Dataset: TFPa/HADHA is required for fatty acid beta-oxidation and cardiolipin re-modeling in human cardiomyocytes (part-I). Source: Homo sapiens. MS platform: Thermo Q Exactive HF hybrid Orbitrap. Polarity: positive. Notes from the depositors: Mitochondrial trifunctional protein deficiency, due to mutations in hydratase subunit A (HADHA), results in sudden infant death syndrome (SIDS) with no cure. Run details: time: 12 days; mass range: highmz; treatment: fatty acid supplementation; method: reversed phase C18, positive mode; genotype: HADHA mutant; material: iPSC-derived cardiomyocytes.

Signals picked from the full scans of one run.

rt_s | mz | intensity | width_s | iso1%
373 | 1518.1460 | 7.0e6 | 4 | 84
373 | 1594.2156 | 1.2e6 | 4 | 99
374 | 1530.1396 | 1.1e6 | 4 | 82
375 | 1526.1516 | 7.9e6 | 4 | 89
375 | 1534.1657 | 2.9e6 | 6 | 98
375 | 1568.1690 | 1.1e6 | 2 | -
375 | 1540.1302 | 9.8e5 | 4 | 93
376 | 1548.1317 | 1.1e6 | 3 | 88
378 | 1291.8615 | 1.0e6 | 4 | 65
379 | 1289.8341 | 1.6e6 | 4 | -
379 | 1265.8469 | 8.5e6 | 4 | 75
379 | 1287.8282 | 5.3e6 | 4 | 74
379 | 1247.8357 | 8.3e5 | 4 | 73
381 | 1550.1845 | 7.6e5 | 4 | 92
381 | 1528.2061 | 4.1e6 | 3 | 92
382 | 1576.1660 | 9.0e5 | 3 | 85
382 | 1560.1732 | 1.9e7 | 3 | 102
382 | 1620.2301 | 4.6e6 | 3 | 104
382 | 1582.1524 | 2.8e6 | 5 | 110
382 | 1552.1760 | 2.3e6 | 4 | 91
382 | 1526.1535 | 9.8e5 | 4 | 93
382 | 1534.1575 | 6.1e6 | 4 | 98
384 | 1556.1386 | 9.5e5 | 4 | 114
384 | 1555.2258 | 7.3e5 | 5 | 32
390 | 1347.8511 | 7.5e5 | 3 | 78
391 | 1565.2336 | 2.7e6 | 4 | 105
391 | 1460.1414 | 1.4e6 | 4 | 90
392 | 1543.2512 | 7.1e6 | 4 | 100
392 | 1648.3426 | 2.9e6 | 5 | 115
392 | 1528.1676 | 1.9e6 | 3 | 93
392 | 1633.2559 | 1.5e6 | 6 | 97
393 | 1626.3615 | 3.2e7 | 4 | 105
393 | 1611.2772 | 5.8e6 | 4 | 103
393 | 1517.2358 | 1.9e6 | 4 | 98
393 | 1569.2683 | 1.0e6 | 5 | 90
393 | 1596.1935 | 7.7e5 | 4 | 117
394 | 1600.3470 | 2.2e7 | 4 | 106
394 | 1574.3342 | 3.8e6 | 4 | 104
394 | 1585.2629 | 2.2e6 | 4 | 99
394 | 1593.2696 | 1.2e6 | 5 | 113
394 | 1619.2858 | 1.1e6 | 4 | 86
395 | 1622.3303 | 2.1e6 | 4 | 120
396 | 1603.3136 | 2.4e6 | 1 | 102
396 | 1629.3310 | 1.8e6 | 1 | 101
396 | 1596.2994 | 8.4e5 | 7 | 99
396 | 1577.3035 | 8.1e5 | 2 | 94
406 | 1212.0364 | 2.4e6 | 4 | 83
407 | 1214.0421 | 9.0e5 | 4 | -
407 | 1262.0510 | 2.0e6 | 4 | 86
407 | 1312.0671 | 7.7e5 | 4 | 92
409 | 1238.0462 | 1.4e6 | 2 | 87
409 | 1339.8835 | 3.4e6 | 4 | 76
409 | 1288.0623 | 9.0e5 | 3 | 94
411 | 1361.8650 | 7.3e6 | 4 | 76
411 | 1237.1014 | 1.8e6 | 3 | 75
411 | 1264.0617 | 1.8e6 | 3 | 86
412 | 1564.2054 | 3.0e6 | 3 | 102
412 | 1586.1868 | 1.2e6 | 3 | 103
433 | 1652.3803 | 1.4e6 | 2 | 111
433 | 1630.3982 | 8.5e5 | 2 | 112
443 | 1216.0678 | 1.9e7 | 4 | 83
443 | 1274.0246 | 7.7e5 | 3 | 82
445 | 1242.0820 | 3.3e6 | 3 | 84
448 | 1293.1606 | 1.6e6 | 3 | 90
449 | 1318.2352 | 6.1e6 | 3 | 90
450 | 1292.2200 | 3.0e6 | 3 | 86
481 | 1272.1300 | 7.7e7 | 4 | 85
481 | 1267.1749 | 4.1e6 | 3 | 88
481 | 1330.0858 | 2.1e6 | 5 | 88
488 | 1297.2009 | 1.2e6 | 4 | 90
488 | 1322.2683 | 9.2e5 | 3 | 94
528 | 1397.9485 | 8.3e5 | 8 | 86
528 | 1414.9760 | 7.8e5 | 7 | 87
528 | 1467.9257 | 2.0e6 | 3 | 93
528 | 1489.9099 | 1.3e6 | 4 | 96
531 | 1423.9643 | 1.2e7 | 6 | 89
531 | 1440.9914 | 1.2e7 | 6 | 87
531 | 1445.9457 | 8.1e6 | 7 | 83
531 | 1495.9559 | 2.7e6 | 6 | 64
531 | 1491.0060 | 2.7e6 | 7 | 88
533 | 1467.0064 | 1.2e8 | 4 | 88
533 | 1449.9808 | 1.1e8 | 5 | 91
533 | 1471.9596 | 5.9e7 | 6 | 89
533 | 1495.0355 | 2.5e6 | 4 | 77
533 | 1537.0826 | 1.4e6 | 3 | 94
533 | 1487.9322 | 1.2e6 | 6 | 87
533 | 1450.1956 | 7.4e5 | 5 | 79
536 | 1493.9366 | 3.1e6 | 10 | 108
536 | 1505.4345 | 7.6e5 | 6 | 62
537 | 1494.4429 | 1.0e6 | 6 | 63
538 | 1515.9255 | 1.3e6 | 10 | 101
538 | 1505.9361 | 7.6e5 | 7 | -
539 | 1475.9933 | 7.0e6 | 5 | 88
539 | 1493.0215 | 7.7e6 | 5 | 88
539 | 1497.9752 | 5.2e6 | 5 | 93
539 | 1517.9329 | 7.6e5 | 10 | 77
540 | 1519.9559 | 1.5e6 | 6 | 81
547 | 1399.9642 | 8.6e5 | 6 | 89
547 | 1519.0354 | 8.6e5 | 6 | -
547 | 1416.9905 | 8.2e5 | 6 | 89
549 | 1469.9384 | 1.0e6 | 3 | 87
552 | 1520.0393 | 8.3e5 | 5 | -
552 | 1443.0066 | 6.2e6 | 5 | 88
552 | 1425.9791 | 6.2e6 | 6 | 90
552 | 1447.9611 | 4.5e6 | 6 | 93
552 | 1497.9701 | 2.8e6 | 6 | -
553 | 1489.9447 | 7.9e5 | 6 | -
555 | 1451.9959 | 7.0e7 | 5 | 89
555 | 1469.0219 | 7.0e7 | 5 | 89
555 | 1473.9750 | 4.5e7 | 5 | 91
555 | 1495.0361 | 1.2e7 | 4 | -
555 | 1499.9897 | 7.2e6 | 4 | 92
555 | 1497.0442 | 5.0e6 | 4 | 37
555 | 1495.9530 | 3.9e6 | 7 | 106
555 | 1517.9403 | 1.8e6 | 10 | 88
555 | 1481.0192 | 1.6e6 | 4 | -
555 | 1496.4592 | 1.3e6 | 6 | 58
555 | 1490.9474 | 8.8e5 | 5 | -
556 | 1478.0073 | 1.1e7 | 4 | 85
556 | 1496.0399 | 9.3e6 | 4 | -
559 | 1521.9690 | 1.3e6 | 8 | 89
567 | 1521.0525 | 7.9e5 | 10 | -
571 | 1427.9954 | 3.8e6 | 6 | 92
571 | 1445.0228 | 3.6e6 | 6 | 89
571 | 1449.9777 | 2.7e6 | 6 | 85
573 | 1471.0379 | 2.0e7 | 6 | 89
573 | 1454.0116 | 1.9e7 | 6 | 87
573 | 1475.9912 | 1.1e7 | 6 | 89
573 | 1497.9688 | 2.3e6 | 7 | 107
573 | 1520.9568 | 1.3e6 | 10 | -
574 | 1519.9561 | 1.4e6 | 10 | -
574 | 1504.0171 | 1.4e6 | 8 | -
576 | 1480.0251 | 5.7e6 | 7 | 85
576 | 1497.0530 | 5.6e6 | 7 | 84
576 | 1502.0067 | 2.8e6 | 8 | 85
579 | 1523.9838 | 8.8e5 | 9 | 93
589 | 1451.9927 | 1.3e6 | 7 | 83
591 | 1447.0382 | 2.2e6 | 7 | 87
591 | 1430.0111 | 2.3e6 | 7 | 92
591 | 1478.0071 | 2.1e6 | 8 | 86
591 | 1458.0332 | 2.0e6 | 6 | -
591 | 1499.9856 | 9.0e5 | 7 | 86
591 | 1780.4623 | 8.7e5 | 5 | 127
591 | 1806.4777 | 8.6e5 | 6 | 125
593 | 1473.0532 | 4.6e6 | 6 | 85
594 | 1456.0265 | 4.8e6 | 6 | 88
594 | 1475.0612 | 1.9e6 | 6 | 30
594 | 1499.0684 | 1.7e6 | 7 | -
594 | 1482.0408 | 1.6e6 | 7 | 87
594 | 1730.4460 | 9.5e5 | 5 | 117
594 | 1504.0220 | 7.5e5 | 7 | -
595 | 1500.0730 | 1.4e6 | 7 | 45
596 | 1756.4612 | 7.8e5 | 7 | 112
596 | 1654.4152 | 7.7e5 | 5 | 112
598 | 1680.4308 | 9.6e5 | 5 | 112
599 | 1732.4614 | 1.2e6 | 5 | 115
599 | 1706.4461 | 1.1e6 | 4 | 113
599 | 1783.4813 | 8.1e5 | 11 | -
605 | 1834.5086 | 7.4e5 | 6 | 125
605 | 1809.4971 | 8.4e5 | 10 | -
607 | 1406.0111 | 8.1e5 | 6 | 83
608 | 1707.4501 | 7.9e5 | 5 | 60
610 | 1432.0259 | 8.8e5 | 9 | 86
610 | 1449.0529 | 8.3e5 | 9 | 78
612 | 1458.0412 | 1.4e6 | 8 | 85
612 | 1475.0679 | 1.3e6 | 8 | 86
614 | 1758.4777 | 2.1e6 | 4 | -
615 | 1810.5087 | 3.9e6 | 5 | 124
615 | 1784.4933 | 3.6e6 | 5 | 126
615 | 1759.4811 | 2.5e6 | 4 | -
615 | 1836.5237 | 2.3e6 | 6 | 130
615 | 1805.5544 | 7.8e5 | 4 | 123
615 | 1779.5392 | 7.6e5 | 3 | 126
616 | 1862.5384 | 9.7e5 | 8 | 124
616 | 1682.4450 | 8.2e5 | 3 | 117
616 | 1708.4614 | 1.8e6 | 4 | 118
617 | 1734.4772 | 2.4e6 | 4 | 117
618 | 1760.4890 | 1.8e6 | 9 | 123
618 | 1632.4303 | 1.6e6 | 4 | 113
620 | 1684.4616 | 6.0e6 | 3 | 117
620 | 1658.4460 | 3.4e6 | 3 | 120
620 | 1787.5112 | 1.9e6 | 4 | -
620 | 1653.4912 | 1.2e6 | 4 | 127
620 | 1679.5071 | 2.1e6 | 4 | 119
621 | 1710.4772 | 7.5e6 | 4 | 116
621 | 1705.5227 | 2.7e6 | 4 | 121
622 | 1736.4926 | 7.4e6 | 5 | 119
622 | 1731.5383 | 2.8e6 | 4 | 124
623 | 1734.5557 | 7.6e5 | 4 | 26
624 | 1762.5080 | 5.7e6 | 5 | 119
624 | 1757.5535 | 2.1e6 | 4 | 116
624 | 1813.5271 | 1.4e6 | 7 | -
624 | 1783.5685 | 9.3e5 | 6 | -
625 | 1784.5723 | 1.1e6 | 7 | -
625 | 1838.5393 | 1.2e6 | 5 | 127
626 | 1788.5231 | 3.1e6 | 8 | -
627 | 1789.5273 | 3.7e6 | 7 | 61
633 | 1835.6014 | 9.0e5 | 5 | 123
634 | 1840.5556 | 3.5e6 | 9 | 127
634 | 1814.5403 | 3.0e6 | 13 | 130
